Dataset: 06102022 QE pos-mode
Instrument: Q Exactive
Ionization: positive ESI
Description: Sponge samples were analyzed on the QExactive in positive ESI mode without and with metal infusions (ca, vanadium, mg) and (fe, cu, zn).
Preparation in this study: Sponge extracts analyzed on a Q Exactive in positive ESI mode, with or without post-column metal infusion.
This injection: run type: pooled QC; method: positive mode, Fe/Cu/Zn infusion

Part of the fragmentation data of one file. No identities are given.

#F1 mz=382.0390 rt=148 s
M/Z        int
156.0118   3
198.1029   3
202.0040   4
203.0119   9
204.0200   3
213.1136   10
214.1215   35
277.0509   100
278.0340   4
283.9767   3
295.0615   75
341.0128   90
359.0233   94
382.0391   5

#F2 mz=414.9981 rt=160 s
M/Z        int
132.0563   5
150.0376   5
156.0116   6
173.9895   100
182.9899   85
192.0001   5
197.0054   7
227.9570   5
231.9769   11
332.9456   13
350.9560   13
368.9665   38
373.9718   70
391.9827   81

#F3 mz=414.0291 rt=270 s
M/Z        int
127.0504   3
172.0868   9
204.1135   12
235.0014   6
245.1031   5
246.1111   3
252.0194   8
277.0146   3
309.0406   43
312.0266   4
327.0511   49
373.0025   100
391.0128   50
414.0273   6

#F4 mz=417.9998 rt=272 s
M/Z        int
93.0574    28
219.1004   8
233.9930   7
235.0013   16
236.0092   53
245.1038   13
277.0137   7
309.0409   22
310.0486   20
327.0515   33
371.9940   9
373.0026   100
376.9957   6
391.0130   51

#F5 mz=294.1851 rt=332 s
M/Z        int
103.9557   4
105.9541   2
105.9630   6
121.9663   32
123.9646   13
128.0195   7
128.8649   2
148.9534   3
149.9532   6
171.1380   100
207.8832   3
247.8994   4
294.1853   12

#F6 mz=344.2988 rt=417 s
M/Z        int
121.9663   10
172.9424   6
174.8712   12
190.8745   6
234.8641   53
236.8714   10
240.2321   29
241.2355   100
252.8747   5
254.8818   26
279.8617   22
280.8612   34
297.8723   8
298.8718   48

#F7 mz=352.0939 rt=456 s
M/Z        int
84.9599    2
180.8649   3
181.8648   5
242.8615   3
243.8660   3
260.8748   4
261.8760   11
264.8762   4
286.8539   3
287.8560   12
304.8651   6
305.8661   17
334.1049   10
352.0961   100

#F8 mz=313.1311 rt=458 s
M/Z        int
84.9598    5
212.1070   2
213.1150   5
240.1019   8
241.1097   28
257.1045   2
266.8733   5
268.0968   14
269.1045   2
285.0999   15
285.1353   3
286.1073   8
298.1071   1
313.1308   100

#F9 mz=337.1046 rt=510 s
M/Z        int
105.9631   52
107.9600   33
121.9663   16
123.9647   7
148.9534   4
149.9530   90
151.9498   56
167.9635   34
169.9603   23
272.8676   4
290.8398   8
295.8453   5
313.8560   21
337.1046   100

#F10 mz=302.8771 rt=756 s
M/Z        int
84.9598    100
102.9703   16
105.9632   4
120.9812   5
121.9663   19
125.9531   8
125.9865   44
143.9971   74
149.9528   5
167.0128   6
190.8744   13
234.8642   51
252.8741   6
279.8619   6
